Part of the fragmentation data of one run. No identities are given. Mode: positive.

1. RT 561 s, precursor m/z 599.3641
385.180 (100), 403.180 (79), 216.986 (73), 243.167 (64), 386.171 (54), 254.999 (39), 359.171 (38), 349.200 (37), 594.890 (37), 133.927 (36)

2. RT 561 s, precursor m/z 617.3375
240.961 (100), 216.985 (68), 232.956 (62), 329.116 (58), 180.950 (50), 329.085 (47), 401.154 (47), 443.305 (47), 218.999 (46), 577.345 (45)

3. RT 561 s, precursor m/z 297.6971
216.983 (100), 126.954 (90), 234.994 (60), 128.987 (52), 279.180 (52), 162.979 (50), 192.870 (49), 222.946 (49), 112.990 (45), 146.955 (44)

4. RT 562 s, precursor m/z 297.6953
234.998 (100), 216.984 (89), 144.960 (86), 126.955 (85), 162.921 (57), 202.980 (53), 190.913 (49), 183.924 (46), 241.142 (46), 186.923 (45)

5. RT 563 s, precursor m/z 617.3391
240.961 (100), 401.143 (73), 329.113 (71), 157.016 (70), 385.171 (61), 174.896 (59), 220.983 (56), 242.958 (54), 402.383 (54), 162.980 (52)

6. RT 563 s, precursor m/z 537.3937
537.395 (100), 216.986 (11), 403.188 (9), 286.295 (9), 305.913 (7), 367.330 (7), 267.799 (7), 370.764 (7), 401.278 (7), 144.962 (6)

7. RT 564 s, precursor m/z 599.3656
403.182 (100), 216.985 (89), 385.172 (84), 198.970 (54), 234.992 (54), 316.757 (38), 552.215 (36), 243.158 (36), 415.215 (34), 217.036 (33)

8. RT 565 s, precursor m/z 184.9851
101.951 (100), 98.963 (81), 116.976 (73), 118.974 (52), 142.060 (51), 116.928 (49), 131.979 (49), 116.955 (48), 176.926 (48), 141.963 (46)

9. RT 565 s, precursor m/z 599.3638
144.967 (100), 385.170 (80), 234.995 (59), 216.988 (57), 403.205 (54), 367.292 (43), 568.269 (43), 225.159 (40), 599.367 (38), 588.790 (37)

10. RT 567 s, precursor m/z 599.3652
216.983 (100), 385.175 (69), 439.145 (53), 234.993 (52), 518.709 (51), 407.991 (49), 522.437 (49), 597.096 (49), 378.855 (48), 533.770 (48)

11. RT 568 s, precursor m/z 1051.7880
537.395 (100), 538.401 (44), 539.399 (19), 475.863 (9), 537.562 (8), 538.472 (8), 537.636 (7), 654.802 (7), 404.073 (7), 419.166 (7)

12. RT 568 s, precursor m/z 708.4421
194.035 (100), 202.017 (52), 445.251 (49), 139.094 (48), 189.831 (43), 545.742 (43), 196.040 (41), 590.210 (41), 554.687 (38), 242.953 (35)

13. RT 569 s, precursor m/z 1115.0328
194.036 (100), 196.032 (26), 437.349 (17), 197.033 (16), 162.003 (13), 192.022 (12), 148.959 (12), 198.121 (12), 206.028 (12), 500.785 (11)

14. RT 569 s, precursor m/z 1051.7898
537.393 (100), 538.396 (68), 539.393 (18), 830.482 (16), 698.570 (16), 540.388 (16), 390.766 (14), 541.783 (13), 288.109 (13), 130.986 (12)

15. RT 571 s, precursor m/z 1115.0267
194.037 (100), 196.034 (22), 197.034 (13), 107.966 (12), 119.988 (10), 164.985 (10), 112.084 (9), 195.989 (9), 176.026 (9), 877.011 (8)

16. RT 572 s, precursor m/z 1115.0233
194.037 (100), 196.032 (24), 195.040 (15), 274.280 (14), 181.055 (11), 848.930 (10), 202.031 (10), 831.095 (9), 138.833 (9), 187.153 (9)

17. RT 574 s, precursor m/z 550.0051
115.956 (100), 171.084 (49), 393.233 (49), 413.359 (48), 328.203 (44), 350.741 (43), 441.488 (41), 411.722 (40), 299.923 (39), 398.253 (39)

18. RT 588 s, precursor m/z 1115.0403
194.035 (100), 196.032 (32), 739.645 (19), 195.039 (19), 238.030 (16), 412.716 (16), 558.297 (16), 192.020 (15), 809.888 (13), 176.013 (12)

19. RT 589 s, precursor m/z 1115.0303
194.036 (100), 196.035 (82), 189.061 (26), 123.989 (25), 192.028 (22), 173.079 (21), 176.022 (21), 219.049 (20), 153.165 (19), 275.293 (19)

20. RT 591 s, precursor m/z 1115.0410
194.036 (100), 196.035 (40), 161.965 (24), 160.126 (23), 194.005 (23), 838.480 (22), 192.021 (21), 944.041 (21), 927.239 (20), 195.043 (20)

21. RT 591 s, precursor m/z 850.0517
808.002 (100), 625.802 (38), 392.788 (32), 590.057 (32), 808.050 (32), 332.868 (30), 552.734 (29), 812.826 (24), 675.669 (18), 808.995 (12)

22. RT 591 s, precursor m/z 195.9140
148.979 (100), 117.933 (54), 156.960 (50), 138.969 (49), 174.980 (45), 141.956 (40), 163.939 (37), 130.968 (36), 122.870 (34), 139.164 (5)

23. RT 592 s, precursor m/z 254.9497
167.923 (100), 166.921 (42), 170.889 (38), 183.912 (38), 198.929 (38), 169.912 (37), 235.941 (36), 165.900 (34), 178.918 (32), 112.927 (31)

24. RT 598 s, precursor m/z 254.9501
185.926 (100), 167.914 (86), 201.034 (52), 168.920 (47), 234.951 (45), 235.956 (43), 203.931 (42), 216.945 (42), 183.918 (41), 178.911 (40)

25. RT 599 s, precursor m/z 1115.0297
194.036 (100), 196.031 (42), 941.009 (30), 195.035 (28), 871.039 (23), 197.080 (22), 828.768 (22), 176.005 (22), 894.866 (22), 193.011 (21)

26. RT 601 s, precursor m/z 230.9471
183.913 (100), 128.952 (47), 158.950 (46), 137.990 (44), 141.958 (44), 186.936 (44), 160.905 (32), 177.909 (23)

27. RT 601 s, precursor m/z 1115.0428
194.034 (100), 211.999 (29), 196.031 (27), 192.031 (26), 197.047 (26), 217.978 (26), 188.880 (23), 626.802 (23), 165.008 (22), 148.964 (21)

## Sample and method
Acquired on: maXis
Preparation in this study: Compounds diluted from 10 mM DMSO stock to 10 µM in methanol; Kinetex C18 column, 7 min water-acetonitrile gradient with 0.1% formic acid; maXis qTOF, positive ESI, data-dependent MS/MS.
Run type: standard
Material: natural product library compound MLS001141329
Method: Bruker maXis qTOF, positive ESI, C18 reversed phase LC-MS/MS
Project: NIH Natural Products Library
